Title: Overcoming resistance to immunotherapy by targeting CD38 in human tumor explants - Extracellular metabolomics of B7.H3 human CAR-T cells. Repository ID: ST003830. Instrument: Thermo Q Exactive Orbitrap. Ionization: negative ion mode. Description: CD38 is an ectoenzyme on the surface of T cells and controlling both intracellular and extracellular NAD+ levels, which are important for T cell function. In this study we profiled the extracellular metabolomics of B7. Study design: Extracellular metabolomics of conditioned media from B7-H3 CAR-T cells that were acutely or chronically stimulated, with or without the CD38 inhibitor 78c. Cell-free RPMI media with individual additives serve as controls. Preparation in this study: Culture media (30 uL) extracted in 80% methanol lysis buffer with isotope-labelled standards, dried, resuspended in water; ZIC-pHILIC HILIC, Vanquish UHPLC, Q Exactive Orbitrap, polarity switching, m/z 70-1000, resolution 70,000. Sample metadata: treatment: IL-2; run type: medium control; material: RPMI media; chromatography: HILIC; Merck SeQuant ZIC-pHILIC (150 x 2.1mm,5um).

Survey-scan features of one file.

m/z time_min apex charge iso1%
285.206 2.15 3.7e5 - -
273.043 2.15 2.1e5 - -
337.086 2.15 1.9e5 - -
301.120 2.17 1.6e6 1 16
319.075 2.17 9.6e5 - -
242.012 2.17 7.0e5 - -
263.627 2.17 6.4e5 - -
159.102 2.17 6.2e5 - -
221.154 2.17 5.1e5 - -
173.118 2.17 3.9e5 - -
155.086 2.17 3.9e5 - -
264.984 2.17 3.2e5 - -
230.012 2.17 2.4e5 - -
209.009 2.17 2.4e5 - -
169.123 2.17 2.1e5 - -
464.301 2.19 2.1e6 1 33
297.134 2.19 1.9e6 1 20
349.086 2.19 1.4e6 - -
487.121 2.19 9.4e5 1 30
127.076 2.19 6.6e5 - -
183.102 2.19 5.6e5 - -
386.208 2.19 4.7e5 - -
145.087 2.19 3.7e5 - -
285.125 2.19 3.5e5 - -
381.211 2.19 3.4e5 - -
200.986 2.19 3.2e5 - -
163.076 2.19 3.1e5 - -
232.624 2.19 3.0e5 - -
283.191 2.19 3.0e5 - -
240.583 2.19 2.9e5 - -
418.041 2.19 2.8e5 - -
238.127 2.19 2.7e5 - -
537.099 2.19 2.6e5 - -
79.957 2.19 2.6e5 - -
111.045 2.19 2.6e5 - -
313.119 2.19 2.5e5 - -
461.141 2.19 2.4e5 - -
333.206 2.19 2.1e5 - -
333.136 2.19 1.9e5 - -
245.129 2.21 1.5e6 1 13
504.147 2.21 1.4e6 1 20
174.056 2.21 1.4e6 - -
323.107 2.21 9.4e5 1 23
538.131 2.21 8.9e5 1 24
157.087 2.21 8.0e5 - -
255.630 2.21 7.5e5 - -
231.589 2.21 6.6e5 - -
464.185 2.21 6.2e5 - -
236.038 2.21 4.7e5 - -
190.051 2.21 4.5e5 - -
230.639 2.21 4.4e5 - -
154.087 2.21 4.3e5 - -
273.170 2.21 4.0e5 - -
236.092 2.21 4.0e5 - -
372.100 2.21 3.9e5 - -
408.123 2.21 3.8e5 - -
462.285 2.21 3.3e5 - -
684.219 2.21 3.2e5 - -
548.145 2.21 3.2e5 - -
512.267 2.21 3.1e5 - -
257.175 2.21 3.0e5 - -
185.027 2.21 2.7e5 - -
147.056 2.21 2.1e5 - -
127.087 2.21 1.9e5 - -
190.145 2.21 1.9e5 - -
149.060 2.22 6.2e5 - -
151.984 2.22 3.7e5 - -
154.022 2.22 3.5e5 - -
184.097 2.22 3.2e5 - -
474.077 2.22 2.8e5 - -
91.030 2.22 2.3e5 - -
178.051 2.22 2.2e5 - -
202.108 2.24 3.1e5 - -
153.029 2.24 3.1e5 - -
138.056 2.26 4.5e5 - -
153.016 2.26 2.4e5 - -
391.081 2.28 3.3e5 - -
207.012 2.28 2.7e5 - -
226.017 2.30 1.6e6 1 10
326.988 2.30 2.7e5 - -
112.985 2.32 5.8e5 - -
144.045 2.34 7.7e5 1 8
194.905 2.36 1.9e6 - -
237.051 2.36 1.3e6 1 13
165.067 2.36 1.1e6 1 10
272.883 2.36 5.7e5 - -
96.969 2.36 3.1e5 - -
475.110 2.36 2.6e5 1 24
151.051 2.38 5.7e5 - -
107.061 2.38 3.3e5 - -
152.035 2.38 2.6e5 - -
115.003 2.38 2.6e5 - -
145.014 2.40 4.0e5 - -
123.045 2.42 4.5e5 - -
112.985 2.44 1.4e6 - -
199.007 2.44 1.3e6 1 9
176.071 2.44 1.3e6 1 10
121.040 2.44 6.0e5 - -
149.035 2.44 3.7e5 - -
93.034 2.44 2.2e5 - -
136.059 2.46 9.2e5 1 7
125.024 2.48 2.2e6 1 7
149.001 2.52 1.6e6 - -
116.907 2.52 1.5e6 - -
118.904 2.52 1.3e6 - -
160.897 2.52 5.4e5 - -
162.894 2.52 4.8e5 - -
120.901 2.52 4.7e5 - -
151.040 2.52 2.9e5 - -
137.024 2.52 2.3e5 - -
143.035 2.52 2.3e5 - -
164.891 2.52 2.0e5 - -
113.024 2.54 3.3e5 - -
227.997 2.55 2.1e5 - -
121.029 2.57 1.5e6 1 9
232.924 2.57 5.1e5 - -
132.056 2.57 3.3e5 - -
138.019 2.57 2.8e5 - -
121.052 2.57 2.5e5 - -
171.012 2.59 2.2e6 1 7
76.970 2.59 1.4e6 - -
241.073 2.59 5.2e5 - -
228.033 2.59 5.1e5 - -
85.029 2.59 2.8e5 - -
198.954 2.61 5.3e5 - -
92.021 2.61 1.9e5 - -
74.991 2.61 1.9e5 - -
182.082 2.63 2.9e5 - -
225.040 2.63 2.3e5 - -
129.019 2.65 1.2e6 - -
239.019 2.65 4.9e5 - -
122.967 2.67 2.6e5 - -
145.052 2.67 2.2e5 - -
483.115 2.67 2.2e5 - -
169.014 2.67 2.1e5 - -
192.057 2.67 1.9e5 - -
74.025 2.69 5.9e5 - -
162.960 2.69 2.4e5 - -
83.014 2.71 4.8e5 - -
366.032 2.71 3.3e5 1 14
143.071 2.71 3.1e5 - -
393.041 2.71 2.4e5 1 26
131.071 2.73 6.3e5 - -
165.055 2.73 4.5e5 - -
214.048 2.73 3.4e5 - -
172.098 2.73 2.2e5 - -
107.036 2.75 8.0e5 - -
148.051 2.75 2.7e5 - -
163.062 2.75 2.5e5 - -
171.067 2.75 2.3e5 - -
385.140 2.75 2.3e5 1 27
373.065 2.77 4.9e5 1 11
321.091 2.77 3.8e5 1 17
223.072 2.77 3.1e5 - -
154.998 2.79 5.8e5 - -
209.093 2.79 2.5e5 - -
192.058 2.79 2.3e5 - -
217.035 2.81 3.6e5 - -
241.119 2.83 2.1e5 - -
208.061 2.85 1.9e5 - -
226.017 2.87 1.9e6 - -
139.007 2.87 1.7e6 - -
158.082 2.87 1.6e6 1 9
242.012 2.87 1.2e6 1 10
514.157 2.87 1.1e6 1 15
454.089 2.87 2.7e5 1 26
276.931 2.87 2.6e5 - -
105.019 2.89 7.6e5 - -
298.913 2.89 3.2e5 - -
247.045 2.89 2.2e5 - -
320.895 2.89 2.1e5 - -
109.029 2.91 4.8e5 - -
178.042 2.93 2.1e5 - -
209.045 2.94 5.0e5 1 14
220.936 2.94 2.2e5 - -
194.049 2.96 3.1e5 - -
123.056 2.98 3.7e5 - -
156.066 2.98 3.5e5 - -
91.055 2.98 2.8e5 - -
188.092 2.98 2.6e5 - -
420.141 2.98 2.3e5 - -
126.002 2.98 2.3e5 - -
185.045 2.98 2.0e5 - -
203.083 2.98 2.0e5 - -
125.035 3.00 2.0e6 1 6
352.016 3.00 2.0e5 - -
197.009 3.00 2.0e5 - -
134.061 3.02 2.3e6 1 9
241.082 3.02 9.2e5 1 11
144.045 3.02 6.5e5 - -
200.032 3.02 6.4e5 - -
423.123 3.02 6.3e5 1 28
203.001 3.02 2.9e5 - -
190.054 3.02 2.7e5 - -
172.025 3.02 2.6e5 - -
258.007 3.04 3.5e5 - -
357.061 3.04 3.1e5 - -
247.028 3.04 2.5e5 - -
297.025 3.04 2.0e5 - -
179.047 3.04 2.0e5 - -
232.924 3.06 4.8e5 - -
186.040 3.06 3.5e5 - -
132.056 3.06 3.4e5 - -
131.036 3.06 2.7e5 - -
178.057 3.06 2.4e5 - -
211.057 3.06 2.0e5 - -
595.139 3.08 2.7e5 - -
188.035 3.10 8.0e5 - -
165.078 3.10 5.7e5 - -
80.965 3.10 3.5e5 - -
142.051 3.10 3.3e5 - -
320.125 3.10 2.1e5 - -
95.025 3.12 4.1e5 - -
526.185 3.12 3.5e5 - -
293.106 3.12 3.1e5 - -
218.093 3.12 2.4e5 - -
777.182 3.12 2.3e5 - -
328.151 3.14 1.2e6 - -
162.056 3.14 3.9e5 - -
527.013 3.14 3.0e5 1 44
96.977 3.16 7.5e5 - -
415.023 3.16 4.8e5 1 29
161.045 3.16 3.1e5 - -
79.957 3.16 2.6e5 - -
248.973 3.16 2.5e5 - -
352.974 3.16 2.0e5 - -
353.026 3.18 1.5e6 1 21
123.902 3.18 4.3e5 - -
245.092 3.18 3.5e5 1 19
354.029 3.18 3.4e5 - -
165.019 3.18 3.0e5 - -
105.936 3.18 2.0e5 - -
129.055 3.19 5.6e5 - -
154.014 3.19 3.5e5 - -
205.035 3.19 2.0e5 - -
88.264 3.21 4.8e5 - -
365.081 3.21 2.5e5 - -
114.019 3.21 2.0e5 - -
705.160 3.23 1.2e6 1 40
391.004 3.23 5.9e5 1 25
682.210 3.23 5.5e5 1 48
648.999 3.23 4.0e5 - -
199.024 3.23 3.7e5 - -
226.017 3.23 2.9e5 - -
285.025 3.23 2.7e5 - -
745.063 3.23 1.9e5 1 53
353.066 3.25 1.1e6 1 25
189.067 3.25 8.4e5 - -
130.931 3.25 1.9e5 - -
177.018 3.27 2.8e5 - -
83.014 3.29 1.8e6 1 3
209.056 3.29 2.1e5 - -
189.569 3.31 2.0e5 - -
300.108 3.33 2.3e5 - -
257.030 3.37 7.6e5 1 12
242.012 3.37 5.3e5 1 15
565.121 3.37 3.3e5 - -
151.040 3.37 2.1e5 - -
223.024 3.39 5.8e5 1 14
203.002 3.39 2.8e5 - -
152.986 3.39 2.2e5 - -
379.142 3.41 5.1e5 - -
166.998 3.43 1.8e6 1 8
238.072 3.43 7.9e5 - -
135.030 3.43 7.1e5 - -
232.924 3.43 6.4e5 - -
144.066 3.43 4.3e5 - -
132.056 3.43 3.8e5 - -
161.009 3.43 3.3e5 - -
117.019 3.45 5.6e5 - -
217.035 3.45 4.7e5 - -
124.991 3.47 5.1e5 - -
168.030 3.47 2.9e5 - -
218.996 3.51 2.4e5 - -
287.088 3.51 2.2e5 - -
133.041 3.53 4.4e5 - -
258.920 3.55 6.1e5 - -
369.044 3.55 3.1e5 1 21
139.076 3.55 2.5e5 - -
336.898 3.55 2.5e5 - -
147.030 3.55 2.2e5 - -
107.036 3.60 8.6e5 - -
232.924 3.60 7.8e5 - -
132.056 3.60 5.4e5 - -
145.052 3.60 3.3e5 - -
121.052 3.60 2.8e5 - -
171.067 3.60 2.8e5 - -
163.062 3.60 2.4e5 - -
325.020 3.60 2.0e5 - -
255.088 3.62 2.0e6 1 13
227.067 3.62 7.6e5 1 8
203.019 3.62 5.2e5 - -
184.061 3.62 2.2e5 - -
87.045 3.64 1.2e6 - -
137.035 3.64 5.1e5 - -
243.050 3.64 2.9e5 - -
193.061 3.64 2.5e5 - -
313.056 3.64 2.2e5 - -
357.101 3.66 2.0e6 - -
228.051 3.66 8.3e5 1 13
212.002 3.66 2.7e5 - -
165.055 3.66 2.7e5 - -
138.056 3.68 7.7e5 1 10
126.019 3.68 3.1e5 - -
147.066 3.68 2.8e5 - -
299.040 3.68 2.2e5 - -
178.047 3.72 1.6e6 2 16
221.030 3.72 4.3e5 - -
122.061 3.72 3.0e5 - -
398.090 3.72 2.0e5 - -
145.014 3.74 1.5e6 1 7
420.992 3.74 2.3e5 - -
194.045 3.76 1.0e6 1 10
345.126 3.76 5.5e5 1 19
350.017 3.76 4.1e5 - -
368.028 3.76 2.5e5 - -
108.045 3.76 2.1e5 - -
204.033 3.78 1.6e6 1 11
166.051 3.78 8.2e5 1 9
248.997 3.78 5.1e5 - -
126.056 3.78 4.4e5 - -
247.045 3.78 4.2e5 1 13
190.048 3.78 2.7e5 - -
177.022 3.80 1.1e6 1 10
73.029 3.80 7.2e5 - -
115.003 3.80 6.3e5 - -
149.047 3.80 3.2e5 - -
359.042 3.80 3.0e5 - -
306.079 3.80 2.1e5 - -
103.003 3.80 2.0e5 - -
204.051 3.80 2.0e5 - -
203.002 3.82 3.6e5 - -
99.009 3.88 2.0e6 1 5
194.049 3.88 5.1e5 - -
125.035 3.88 4.9e5 - -
358.104 3.88 3.6e5 - -
174.077 3.88 2.3e5 - -
185.009 3.90 5.5e5 1 10
154.014 3.90 3.8e5 - -
218.067 3.91 5.7e5 1 10
180.030 3.91 4.1e5 - -
182.046 3.91 3.4e5 - -
164.035 3.91 2.2e5 - -
198.991 3.93 3.5e5 - -
136.040 3.93 3.4e5 - -
131.036 3.93 3.0e5 - -
132.056 3.93 2.9e5 - -
145.052 3.93 2.8e5 - -
121.052 3.93 2.8e5 - -
163.062 3.93 2.2e5 - -
248.056 3.97 2.2e5 - -
277.056 3.97 1.9e5 - -
212.056 3.97 1.9e5 - -
355.074 3.99 3.9e5 - -
188.035 3.99 2.0e5 - -
137.940 4.01 1.3e6 - -
157.077 4.01 6.0e5 - -
400.112 4.01 3.2e5 - -
195.113 4.01 2.0e5 - -
232.924 4.03 5.1e5 - -
153.067 4.09 1.7e6 - -
255.062 4.09 7.9e5 1 13
222.077 4.09 4.6e5 - -
468.103 4.09 2.7e5 - -
349.003 4.09 2.6e5 - -
196.025 4.09 2.3e5 - -
245.030 4.11 2.2e6 1 11
115.040 4.11 1.7e6 - -
127.003 4.11 1.2e6 1 5
192.048 4.11 1.0e6 - -
80.012 4.11 3.7e5 - -
187.007 4.11 1.9e5 - -
123.056 4.13 2.2e6 1 7
100.985 4.13 1.2e6 - -
186.040 4.13 5.6e5 - -
181.995 4.13 5.3e5 - -
135.056 4.13 4.3e5 - -
230.066 4.13 3.4e5 - -
188.092 4.13 2.9e5 - -
183.077 4.13 2.2e5 - -
211.061 4.13 2.0e5 - -
249.062 4.15 2.0e6 1 11
76.970 4.15 1.6e6 - -
479.196 4.15 5.9e5 1 24
158.045 4.15 3.9e5 - -
135.031 4.15 3.0e5 - -
564.112 4.15 2.9e5 1 30
291.097 4.19 2.6e5 - -
451.089 4.21 2.8e5 1 25
607.171 4.22 7.7e5 1 26
161.045 4.22 6.5e5 - -
396.959 4.22 4.0e5 - -
225.088 4.22 3.1e5 - -
253.075 4.22 1.9e5 - -
469.100 4.24 1.0e6 1 19
232.924 4.24 6.0e5 - -
145.052 4.24 3.2e5 - -
439.089 4.24 2.6e5 - -
131.036 4.24 2.4e5 - -
163.062 4.24 2.3e5 - -
